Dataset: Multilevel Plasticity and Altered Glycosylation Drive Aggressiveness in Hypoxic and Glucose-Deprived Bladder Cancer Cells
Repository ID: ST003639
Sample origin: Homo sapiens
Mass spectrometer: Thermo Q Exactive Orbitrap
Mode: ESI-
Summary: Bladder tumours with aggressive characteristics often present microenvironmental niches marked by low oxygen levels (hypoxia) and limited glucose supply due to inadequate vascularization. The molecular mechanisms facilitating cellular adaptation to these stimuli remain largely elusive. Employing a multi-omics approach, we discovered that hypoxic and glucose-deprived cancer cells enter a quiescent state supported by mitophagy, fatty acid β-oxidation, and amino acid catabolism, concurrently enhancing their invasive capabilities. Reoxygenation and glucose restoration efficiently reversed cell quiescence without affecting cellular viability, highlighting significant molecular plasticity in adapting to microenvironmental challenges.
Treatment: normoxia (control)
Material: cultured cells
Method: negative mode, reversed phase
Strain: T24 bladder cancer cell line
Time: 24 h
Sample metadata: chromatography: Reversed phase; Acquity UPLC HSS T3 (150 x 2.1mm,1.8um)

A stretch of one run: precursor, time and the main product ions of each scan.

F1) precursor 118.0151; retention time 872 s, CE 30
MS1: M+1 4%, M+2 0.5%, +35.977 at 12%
66.0086:999 100.9252:68 118.0152:701

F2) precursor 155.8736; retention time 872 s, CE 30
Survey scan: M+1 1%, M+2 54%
57.9745:999 66.0085:44 77.0056:234 79.9563:52 80.9640:310 85.0033:317 93.0008:44 108.9897:70 113.9256:121 155.8738:933

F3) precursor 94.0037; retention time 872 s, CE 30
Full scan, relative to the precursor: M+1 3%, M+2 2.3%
51.0209:167 66.0086:192 79.9561:422 87.9987:166 94.0037:999

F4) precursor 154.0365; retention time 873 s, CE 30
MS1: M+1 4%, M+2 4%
62.9269:38 62.9470:36 66.0084:60 78.8794:32 85.0033:787 87.9995:760 96.9590:58 102.0301:47 127.0254:999

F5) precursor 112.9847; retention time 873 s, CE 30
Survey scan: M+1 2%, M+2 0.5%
68.9946:999 95.9514:22 112.9844:31

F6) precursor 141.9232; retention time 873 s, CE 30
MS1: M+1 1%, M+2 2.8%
99.9248:999 100.9251:68 109.9331:115 141.9234:71

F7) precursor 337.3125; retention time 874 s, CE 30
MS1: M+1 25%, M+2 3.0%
164.8540:78 164.9105:83 168.0701:63 273.1498:71 332.7187:65 337.3123:999

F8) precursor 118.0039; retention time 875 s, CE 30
66.0086:999 100.9249:101 118.0041:138

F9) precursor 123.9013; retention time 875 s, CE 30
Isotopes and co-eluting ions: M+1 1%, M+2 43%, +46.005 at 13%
61.9869:26 79.9564:41 94.9797:111 96.0193:146 96.9591:106 123.9013:999

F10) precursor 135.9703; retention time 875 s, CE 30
65.0133:64 66.0086:75 80.9641:34 93.0197:53 109.0510:38 109.9412:999 135.9704:229

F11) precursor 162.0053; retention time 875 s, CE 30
61.9872:200 66.0086:400 115.9199:999 116.9198:101 118.0152:612 118.9918:74 125.8989:59

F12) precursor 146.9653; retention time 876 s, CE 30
57.9746:33 61.9872:999

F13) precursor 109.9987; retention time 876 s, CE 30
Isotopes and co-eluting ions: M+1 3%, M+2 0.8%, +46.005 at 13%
99.9251:29 109.9987:999

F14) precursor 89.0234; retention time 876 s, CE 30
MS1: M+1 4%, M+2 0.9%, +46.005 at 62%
50.3246:60 52.1880:53 63.1875:53 85.5876:58 87.3883:66 89.0234:999

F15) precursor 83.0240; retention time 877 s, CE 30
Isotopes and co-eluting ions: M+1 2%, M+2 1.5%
59.5417:23 61.7409:29 66.9579:116 83.0240:999

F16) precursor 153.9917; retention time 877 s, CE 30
64.9633:39 66.0086:60 85.0033:748 87.9994:832 96.9595:38 102.0301:90 109.1037:41 112.9360:38 127.0255:999 153.9917:653

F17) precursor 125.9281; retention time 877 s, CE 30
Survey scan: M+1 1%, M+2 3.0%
79.9560:19 125.9282:999

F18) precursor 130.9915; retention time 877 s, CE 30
61.9872:999

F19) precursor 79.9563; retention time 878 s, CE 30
79.9563:999

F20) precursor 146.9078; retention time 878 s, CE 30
57.9745:35 61.9872:999 146.9078:24

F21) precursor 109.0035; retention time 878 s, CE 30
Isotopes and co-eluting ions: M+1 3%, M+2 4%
51.9417:444 59.0598:403 64.9468:450 66.0088:500 81.9924:999 109.0032:904

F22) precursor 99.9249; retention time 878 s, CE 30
54.2821:13 58.4071:14 97.2795:18 98.1517:16 99.9249:999

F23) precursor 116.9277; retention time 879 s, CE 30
66.0086:178 90.0087:34 99.9248:277 100.9249:33 116.9277:999

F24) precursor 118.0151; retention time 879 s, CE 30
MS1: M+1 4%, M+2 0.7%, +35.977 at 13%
66.0086:999 100.9252:61 118.0152:720

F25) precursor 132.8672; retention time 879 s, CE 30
68.9947:391 106.0038:28 112.9845:157 115.9198:337 132.8672:999

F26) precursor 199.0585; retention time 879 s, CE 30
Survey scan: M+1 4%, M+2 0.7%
61.9872:999 140.1067:20 164.8894:32

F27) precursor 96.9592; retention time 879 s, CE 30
53.9457:10 79.9564:38 96.9591:999

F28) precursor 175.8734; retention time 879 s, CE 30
79.9562:44 95.9158:999 164.8314:25 164.8822:45 164.9391:25

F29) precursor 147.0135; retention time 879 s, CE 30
57.9745:28 61.9872:999

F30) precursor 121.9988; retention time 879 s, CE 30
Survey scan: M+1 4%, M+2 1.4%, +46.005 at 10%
51.3392:64 51.6524:68 57.4549:71 61.9872:999 65.4872:77 74.1465:90 86.6515:76 96.0192:744

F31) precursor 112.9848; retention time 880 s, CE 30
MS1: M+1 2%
68.9946:999 95.9511:27 112.9847:32

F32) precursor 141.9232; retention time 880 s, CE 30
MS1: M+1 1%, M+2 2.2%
99.9249:999 100.9249:66 109.9331:93 141.9232:81

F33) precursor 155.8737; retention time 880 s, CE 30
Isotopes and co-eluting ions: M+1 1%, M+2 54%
56.9592:27 57.9745:999 66.0086:34 69.0497:28 77.0053:170 80.9641:334 84.1158:27 85.0032:375 93.0002:44 106.9748:30 108.9898:176 113.9258:133 143.8552:34 155.8742:900

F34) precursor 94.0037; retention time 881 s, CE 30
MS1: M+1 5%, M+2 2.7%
65.9973:160 66.0086:301 79.9563:317 94.0034:999

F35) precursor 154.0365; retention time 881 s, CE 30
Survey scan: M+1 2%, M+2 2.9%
66.0085:63 78.1085:31 85.0033:609 87.9994:622 124.9672:34 127.0253:999 154.0375:70

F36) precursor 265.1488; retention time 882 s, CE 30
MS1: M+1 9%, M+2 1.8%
96.9592:715 157.8030:58 164.9134:77 265.1492:999

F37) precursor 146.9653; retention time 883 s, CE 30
57.9745:33 61.9872:999

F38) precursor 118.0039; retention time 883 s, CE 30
66.0086:999 100.9250:78 118.0042:157

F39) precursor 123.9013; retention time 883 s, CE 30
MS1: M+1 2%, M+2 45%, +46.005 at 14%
65.9973:40 79.9563:25 94.9799:43 96.0193:141 96.9592:112 101.9936:25 123.9013:999

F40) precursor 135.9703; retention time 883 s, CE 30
65.0134:89 66.0085:96 80.9641:45 93.0197:77 109.0510:41 109.9412:999 135.9704:290

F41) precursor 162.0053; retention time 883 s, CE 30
61.9872:236 66.0086:492 85.9268:21 115.9200:999 116.9201:60 118.0151:655 118.9919:68 125.8992:70 127.8966:26

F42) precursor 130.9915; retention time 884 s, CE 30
61.9872:999

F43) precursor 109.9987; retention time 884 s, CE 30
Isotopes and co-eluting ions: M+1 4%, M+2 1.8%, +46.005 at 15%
63.9448:20 65.9972:37 66.0086:29 80.9644:24 99.9247:48 109.9987:999

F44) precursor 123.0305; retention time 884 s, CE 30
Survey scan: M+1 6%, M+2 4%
79.9563:94 94.9302:89 94.9800:88 96.0194:999

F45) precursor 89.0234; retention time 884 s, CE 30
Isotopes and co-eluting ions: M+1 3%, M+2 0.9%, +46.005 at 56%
50.1328:47 89.0233:999

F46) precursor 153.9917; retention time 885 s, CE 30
66.0086:84 82.0228:37 85.0033:678 87.9994:552 96.9593:61 103.9943:79 127.0254:999 153.9914:577

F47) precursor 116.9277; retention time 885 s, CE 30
66.0086:112 73.0283:6 90.0089:27 99.9248:233 100.9248:25 116.9277:999

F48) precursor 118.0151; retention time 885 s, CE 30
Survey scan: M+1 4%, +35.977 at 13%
66.0086:999 100.9250:105 118.0151:694

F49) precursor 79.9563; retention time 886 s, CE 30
79.9563:999

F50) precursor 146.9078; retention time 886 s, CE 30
57.9745:34 61.9872:999

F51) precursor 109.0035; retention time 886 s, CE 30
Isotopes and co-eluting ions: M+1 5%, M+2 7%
66.0085:602 81.9926:597 109.0037:999
